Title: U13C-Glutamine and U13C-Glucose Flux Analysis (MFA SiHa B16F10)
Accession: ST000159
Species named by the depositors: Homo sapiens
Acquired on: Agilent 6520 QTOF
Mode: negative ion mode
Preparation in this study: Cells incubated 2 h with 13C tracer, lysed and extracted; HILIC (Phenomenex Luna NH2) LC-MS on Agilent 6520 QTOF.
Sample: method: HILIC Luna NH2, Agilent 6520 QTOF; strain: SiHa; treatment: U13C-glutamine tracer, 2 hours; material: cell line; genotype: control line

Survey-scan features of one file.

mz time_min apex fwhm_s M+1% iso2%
1040.043 0.92 8.7e4 4 28 5
805.986 0.92 3.6e4 4 16 -
966.003 0.92 3.3e4 4 - -
982.996 0.92 1.1e4 4 20 -
999.922 0.92 6.7e3 4 19 -
1040.040 1.07 9.1e4 4 28 5
119.036 1.07 6.9e4 4 7 -
966.001 1.07 3.7e4 4 43 9
982.996 1.07 1.3e4 4 20 -
999.921 1.07 6.5e3 4 25 102
261.059 1.07 4.1e3 7 - -
1040.037 1.59 1.3e5 3 27 -
119.036 1.59 1.1e5 4 6 -
805.984 1.59 5.2e4 4 16 3
965.998 1.59 5.0e4 4 46 8
955.969 1.59 4.0e4 4 20 32
982.991 1.59 1.6e4 4 - -
1001.916 1.59 1.0e4 4 21 -
999.919 1.59 9.8e3 4 - -
705.992 1.59 6.9e3 4 - -
691.975 1.59 4.4e3 3 - -
248.979 1.70 5.6e3 8 - -
285.105 1.70 4.3e3 9 - -
176.051 1.70 3.9e3 8 - -
232.932 1.74 5.3e3 4 - -
172.965 1.75 2.9e4 5 - -
207.075 1.75 1.6e4 9 - -
59.020 1.75 4.3e3 6 - -
271.107 1.77 5.2e3 6 24 -
331.274 1.77 4.3e3 8 26 -
247.052 1.79 3.8e3 5 - -
405.160 1.80 5.6e3 18 - -
331.268 1.82 3.8e3 9 - -
285.099 1.85 4.5e3 20 20 -
207.070 1.87 1.6e4 23 - -
271.099 1.87 5.3e3 8 17 -
996.009 1.87 5.2e3 8 - -
966.998 1.87 3.8e3 8 24 -
248.973 1.89 4.9e3 22 - -
208.935 1.89 3.8e3 22 - -
175.043 1.97 4.1e4 26 14 6
173.957 1.99 4.7e3 28 - -
174.956 2.00 4.1e3 30 - -
325.022 2.00 3.9e3 16 - -
232.924 2.05 1.2e4 21 - -
247.043 2.05 6.0e3 23 21 -
172.958 2.07 4.2e4 32 - -
154.947 2.09 2.6e4 34 - -
136.937 2.14 7.1e3 32 - -
473.218 2.30 1.4e4 30 - -
186.973 2.30 4.0e3 28 - -
446.191 2.34 5.6e3 30 25 -
415.308 2.34 4.1e3 26 - -
417.072 2.35 1.0e4 4 - -
205.159 2.35 9.2e3 27 16 -
343.170 2.35 4.3e3 29 - -
474.222 2.37 4.2e3 28 - -
445.186 2.44 2.1e4 30 - -
281.248 2.50 3.7e3 28 - -
599.232 2.54 3.9e3 19 54 -
405.156 2.57 1.2e4 19 40 15
165.041 2.57 5.0e3 13 19 -
313.080 2.57 4.7e3 15 - -
223.028 2.57 4.7e3 15 26 20
211.079 2.59 5.4e3 18 - -
391.288 2.60 8.5e3 32 34 12
996.011 2.60 8.1e3 36 - -
239.060 2.60 6.3e3 14 26 -
966.000 2.60 4.3e3 98 - -
285.098 2.60 3.9e3 82 26 -
264.160 2.67 9.0e3 14 - -
966.996 2.67 5.8e3 104 24 -
554.344 2.69 1.4e4 15 30 -
580.361 2.69 1.1e4 14 34 -
582.373 2.70 1.2e4 14 33 21
566.365 2.70 4.7e3 15 43 51
552.336 2.70 4.2e3 15 - -
555.344 2.72 4.2e3 17 - -
388.155 2.79 2.9e4 16 26 5
265.150 2.84 4.0e3 13 - -
285.044 2.87 4.9e3 72 19 -
215.032 2.89 4.4e4 138 - -
217.034 2.89 1.7e4 137 - -
361.006 2.97 4.9e3 53 - -
865.502 2.99 5.5e3 16 55 -
421.226 3.02 1.4e5 15 22 8
733.549 3.02 1.6e4 21 47 -
321.211 3.02 4.6e3 15 - -
337.205 3.07 6.0e3 15 23 -
429.080 3.07 5.7e3 15 35 -
381.231 3.07 4.4e3 13 - -
735.540 3.09 5.1e3 22 42 23
745.546 3.10 4.8e3 12 49 -
465.304 3.12 3.5e4 16 31 12
759.564 3.12 1.7e4 22 47 -
248.972 3.12 6.2e3 45 - -
307.195 3.12 5.5e3 16 - -
293.179 3.14 1.9e4 15 18 -
353.201 3.14 5.8e3 17 18 -
397.226 3.14 3.8e3 16 24 -
309.174 3.15 8.5e3 17 - -
349.206 3.19 5.8e3 13 21 -
819.518 3.20 1.7e4 19 52 -
339.199 3.20 1.2e4 16 - -
436.283 3.20 7.6e3 17 - -
279.163 3.20 6.4e3 16 - -
462.300 3.20 4.7e3 18 - -
464.312 3.20 4.4e3 19 - -
265.148 3.22 3.1e4 16 14 7
478.294 3.22 7.2e3 18 41 -
492.345 3.24 5.1e3 18 - -
480.307 3.24 4.8e3 18 47 -
325.184 3.27 2.4e4 16 23 -
795.517 3.27 4.0e3 20 - -
283.030 3.30 1.1e4 116 - -
216.037 3.30 3.9e3 135 - -
555.156 3.30 3.8e3 51 - -
771.522 3.32 8.2e3 19 54 -
237.116 3.35 1.2e4 14 - -
797.533 3.37 4.4e3 24 57 -
366.109 3.39 5.2e4 106 - -
367.105 3.40 2.2e5 106 - -
297.153 3.40 6.3e3 17 22 -
339.110 3.45 7.1e3 75 20 -
209.084 3.49 1.0e4 19 - -
775.547 3.50 4.3e3 27 - -
773.544 3.52 2.5e4 20 - -
761.581 3.54 4.0e4 25 49 31
616.470 3.54 6.1e3 24 - -
399.115 3.54 4.4e3 110 - -
151.061 3.55 5.7e3 96 - -
687.542 3.55 4.3e3 29 - -
333.278 3.55 3.8e3 20 32 -
774.544 3.57 1.3e4 21 - -
745.505 3.57 8.6e3 34 52 -
764.561 3.57 5.2e3 26 30 -
719.486 3.57 4.3e3 21 - -
800.547 3.57 3.9e3 35 - -
507.298 3.60 7.1e3 19 46 70
327.233 3.62 2.5e4 20 30 -
799.547 3.62 5.8e3 22 - -
309.279 3.64 1.2e4 19 - -
224.089 3.64 4.2e3 69 - -
329.248 3.65 1.8e4 20 26 -
305.248 3.65 1.6e4 20 24 -
832.651 3.65 1.3e4 22 56 21
307.263 3.65 9.4e3 20 27 -
331.264 3.65 4.5e3 21 31 -
485.313 3.65 3.7e3 19 37 -
303.233 3.67 1.9e4 19 21 -
212.089 3.69 7.7e3 70 12 -
464.330 3.69 4.9e3 24 - -
311.292 3.69 3.7e3 26 34 -
283.264 3.72 2.0e5 20 20 3
1040.038 3.72 5.0e3 392 - -
379.251 3.72 4.7e3 21 31 -
463.327 3.74 1.9e4 21 - -
281.249 3.75 1.7e5 20 20 -
461.311 3.75 1.6e4 21 29 -
301.217 3.75 7.0e3 21 28 -
279.233 3.77 2.0e4 21 21 -
269.247 3.77 8.2e3 18 20 -
788.544 3.80 8.8e3 32 51 36
285.104 3.80 4.4e3 5 - -
351.220 3.82 5.7e3 25 26 18
859.613 3.82 5.0e3 24 - -
255.233 3.84 2.5e5 22 17 4
187.008 3.84 1.2e4 18 - -
283.162 3.84 8.6e3 57 - -
267.233 3.84 5.1e3 22 21 -
435.296 3.85 1.8e4 23 28 -
297.243 3.87 7.2e3 24 25 -
253.217 3.89 5.1e4 23 19 -
747.519 3.89 2.9e4 23 44 19
241.217 3.94 8.9e3 20 20 -
433.282 3.95 4.7e3 23 - -
369.121 4.02 1.3e5 99 - -
227.201 4.02 1.9e4 26 - -
310.151 4.04 3.6e5 59 - -
285.109 4.04 5.0e3 24 - -
149.045 4.04 5.0e3 60 - -
368.117 4.05 5.4e4 104 - -
113.025 4.05 2.6e4 98 - -
353.049 4.05 1.7e4 24 23 8
157.036 4.07 4.0e3 48 - -
312.163 4.09 2.5e4 57 - -
130.088 4.10 6.4e5 64 7 1
89.025 4.10 5.2e4 68 - -
370.126 4.10 2.2e4 98 - -
371.134 4.10 1.7e4 77 18 -
269.212 4.10 7.0e3 31 21 -
181.071 4.12 9.9e4 96 7 2
311.154 4.12 4.9e4 62 - -
143.035 4.12 1.1e4 72 - -
371.060 4.12 5.8e3 18 30 -
299.140 4.12 4.1e3 54 - -
548.173 4.14 5.0e3 97 49 -
881.518 4.14 4.9e3 19 52 -
342.160 4.15 5.1e3 74 - -
71.015 4.17 1.1e4 67 - -
762.524 4.17 4.2e3 27 - -
101.025 4.19 1.1e4 68 - -
107.036 4.19 4.6e3 54 - -
59.015 4.20 2.8e4 100 - -
131.036 4.20 6.6e3 64 - -
546.172 4.20 4.9e3 95 - -
557.171 4.20 3.7e3 47 - -
119.036 4.22 4.5e4 91 - -
883.534 4.22 2.5e4 21 53 -
857.518 4.22 1.0e4 20 51 -
831.504 4.22 3.9e3 21 60 -
179.056 4.24 2.4e5 147 - -
161.045 4.24 2.2e4 70 - -
909.551 4.25 9.6e3 24 53 -
285.112 4.25 4.9e3 13 - -
299.259 4.25 4.8e3 38 - -
623.416 4.27 3.8e3 25 44 -
547.168 4.29 1.9e4 99 - -
356.118 4.29 8.3e3 36 - -
85.030 4.29 6.1e3 114 - -
199.170 4.30 4.6e3 34 - -
833.518 4.34 5.6e4 19 46 -
180.059 4.34 1.8e4 146 - -
807.503 4.34 1.5e4 18 45 -
269.147 4.34 9.0e3 56 - -
298.147 4.35 1.1e4 45 - -
297.138 4.37 2.3e4 54 - -
859.534 4.37 2.2e4 22 49 -
387.177 4.39 8.8e3 129 - -
911.566 4.40 6.4e3 24 - -
296.135 4.42 1.8e5 53 - -
885.550 4.42 4.1e4 23 56 -
720.496 4.42 7.6e3 25 47 -
198.074 4.44 4.8e3 76 - -
293.177 4.45 3.9e3 40 - -
248.972 4.49 7.4e3 248 - -
328.135 4.49 4.5e3 38 - -
168.066 4.50 1.5e4 51 - -
285.107 4.50 5.5e3 26 - -
861.550 4.52 3.9e4 32 46 -
775.549 4.54 5.4e3 30 - -
150.055 4.54 4.2e3 50 - -
835.533 4.59 2.8e4 40 48 16
117.075 4.67 2.2e4 79 - -
171.138 4.70 4.8e3 43 - -
116.072 4.74 3.5e5 78 - -
373.174 4.74 9.9e3 65 - -
255.133 4.74 6.9e3 40 - -
344.135 4.75 9.1e4 53 18 6
465.172 4.80 5.2e3 43 41 17
271.101 4.82 9.9e3 50 - -
405.153 4.85 1.6e4 77 35 -
599.232 4.87 4.2e3 54 - -
303.132 4.89 6.5e3 39 19 -
253.123 4.89 4.7e3 34 - -
157.123 4.90 1.9e4 41 - -
211.079 4.90 4.3e3 124 - -
351.131 4.94 4.2e3 38 - -
147.045 4.97 2.2e4 51 - -
790.558 4.97 9.1e3 49 - -
285.098 4.99 5.8e3 201 24 -
792.546 5.00 4.0e3 40 42 -
887.566 5.02 3.5e4 32 - -
764.526 5.02 4.9e3 44 51 -
164.071 5.04 3.7e5 49 - -
746.512 5.04 7.3e3 34 - -
714.507 5.04 6.0e3 34 - -
888.570 5.09 1.7e4 32 - -
816.575 5.12 9.7e3 52 51 44
791.561 5.12 4.6e3 51 - -
406.150 5.12 4.1e3 26 - -
166.076 5.14 4.1e3 46 - -
421.174 5.17 9.2e3 57 - -
772.527 5.17 4.0e3 31 61 -
165.074 5.19 3.9e4 51 - -
129.055 5.19 9.5e3 50 - -
390.148 5.19 4.4e3 39 - -
889.578 5.20 1.3e4 35 - -
88.041 5.20 7.7e3 127 - -
376.143 5.22 4.8e3 46 29 -
203.082 5.24 1.1e5 42 13 2
148.043 5.24 5.1e4 65 - -
383.145 5.24 3.4e4 41 21 7
498.288 5.24 4.9e3 33 36 -
863.565 5.27 2.8e4 26 55 17
328.108 5.29 2.5e4 64 - -
890.582 5.29 6.0e3 33 38 -
317.120 5.29 4.7e3 127 - -
460.185 5.32 8.3e3 46 - -
171.103 5.34 7.2e3 58 13 -
225.065 5.34 3.8e3 47 - -
329.110 5.35 3.8e3 45 - -
356.132 5.37 4.4e3 42 27 -
722.512 5.40 1.1e4 38 57 -
240.080 5.57 5.1e3 83 - -
239.076 5.65 4.8e4 77 - -
359.119 5.67 1.0e4 50 - -
114.056 5.67 5.5e3 71 - -
61.989 5.67 4.4e3 54 - -
748.528 5.70 9.6e3 49 48 -
842.590 5.72 4.2e3 77 - -
268.103 5.75 4.5e3 42 - -
221.012 5.80 9.8e3 53 - -
239.022 5.82 4.8e3 64 - -
119.068 5.82 4.1e3 8 - -
201.037 5.84 5.8e3 47 - -
776.575 5.97 3.8e3 55 - -
171.006 6.45 1.2e4 80 - -
318.098 6.52 9.9e3 87 - -
316.116 6.55 3.4e4 92 - -
352.082 6.57 6.2e3 72 - -
256.095 6.64 4.2e3 73 - -
242.079 6.65 2.0e4 102 - -
130.052 6.65 5.7e3 75 - -
792.573 6.67 7.3e3 43 49 47
267.073 6.75 3.9e3 78 - -
360.128 6.80 7.4e3 52 - -
371.058 6.87 1.5e4 41 - -
821.579 6.89 3.9e3 54 - -
818.590 6.92 2.0e4 57 51 43
154.946 6.94 1.2e4 138 - -
574.481 6.94 4.4e3 39 - -
437.168 6.95 2.1e4 46 21 -
572.480 7.04 8.0e3 40 42 -
207.068 7.05 1.5e4 339 15 -
716.522 7.07 4.6e3 46 - -
271.098 7.14 6.1e3 207 - -
172.957 7.15 1.8e4 145 - -
406.155 7.20 5.1e3 75 - -
742.538 7.24 8.6e3 42 49 -
202.048 7.24 6.6e3 67 - -
766.537 7.25 4.5e3 49 - -
392.137 7.29 4.8e3 80 - -
844.606 7.30 8.9e3 58 - -
383.120 7.30 6.6e3 67 24 -
846.597 7.35 3.7e3 57 - -
808.512 7.37 4.0e3 25 48 -
381.108 7.39 6.1e3 71 - -
417.072 7.40 1.3e4 4 - -
834.528 7.45 1.1e4 26 53 -
845.610 7.45 4.7e3 60 - -
192.065 7.47 5.5e3 19 - -
448.304 7.52 3.8e3 21 - -
810.528 7.54 8.8e3 32 - -
836.542 7.54 8.4e3 32 45 -
784.512 7.54 5.5e3 24 - -
758.497 7.57 1.8e4 24 - -
811.531 7.60 4.2e3 31 - -
759.500 7.62 8.1e3 23 - -
732.480 7.70 7.1e3 24 44 -
163.038 7.77 8.2e3 66 - -
327.061 7.80 7.4e3 50 16 -
786.527 7.82 5.5e4 23 48 -
180.065 7.84 3.0e5 68 10 -
760.512 7.89 4.7e4 25 46 12
812.542 7.89 1.1e4 29 52 -
190.052 7.89 9.0e3 22 - -
249.019 7.90 4.9e3 19 - -
353.132 7.90 4.6e3 27 - -
838.556 7.90 3.8e3 37 - -
176.041 7.92 5.9e3 80 - -
146.026 7.92 4.3e3 52 - -
178.048 7.99 2.1e4 29 - -
125.007 8.05 9.5e3 36 - -
166.016 8.05 7.6e3 26 - -
271.001 8.10 1.2e4 32 10 12
124.006 8.12 2.4e5 38 - -
126.002 8.12 1.1e4 41 - -
249.021 8.14 7.6e3 28 - -
286.976 8.17 4.7e3 31 - -
313.048 8.19 4.5e3 23 - -
297.073 8.20 1.3e4 28 - -
291.116 8.29 4.9e3 31 - -
323.145 8.32 1.1e4 20 - -
788.543 8.87 3.2e4 71 - -
814.559 8.92 4.8e3 79 - -
443.130 8.92 3.9e3 84 - -
789.547 8.94 1.5e4 68 30 -
74.024 8.94 7.6e3 86 - -
118.049 8.95 5.6e4 89 - -
780.565 9.04 6.5e3 68 53 -
148.070 9.32 4.7e3 52 - -
210.033 9.34 5.0e3 74 - -
146.063 9.37 5.3e3 60 - -
208.036 9.39 1.3e4 79 - -
114.056 9.40 6.6e3 55 - -
127.050 9.40 6.2e3 53 - -
249.036 9.40 6.1e3 83 - -
150.077 9.42 8.0e5 64 - -
145.060 9.42 7.5e4 64 - -
132.067 9.42 5.5e4 81 - -
151.077 9.42 8.8e3 58 - -
539.137 9.42 8.7e3 55 - -
261.055 9.42 4.2e3 66 - -
133.051 9.44 2.0e4 66 - -
247.040 9.44 1.5e4 78 - -
149.074 9.45 2.6e4 64 - -
152.081 9.45 5.6e3 59 - -
215.033 9.47 9.2e3 76 - -
441.131 9.47 7.6e3 87 - -
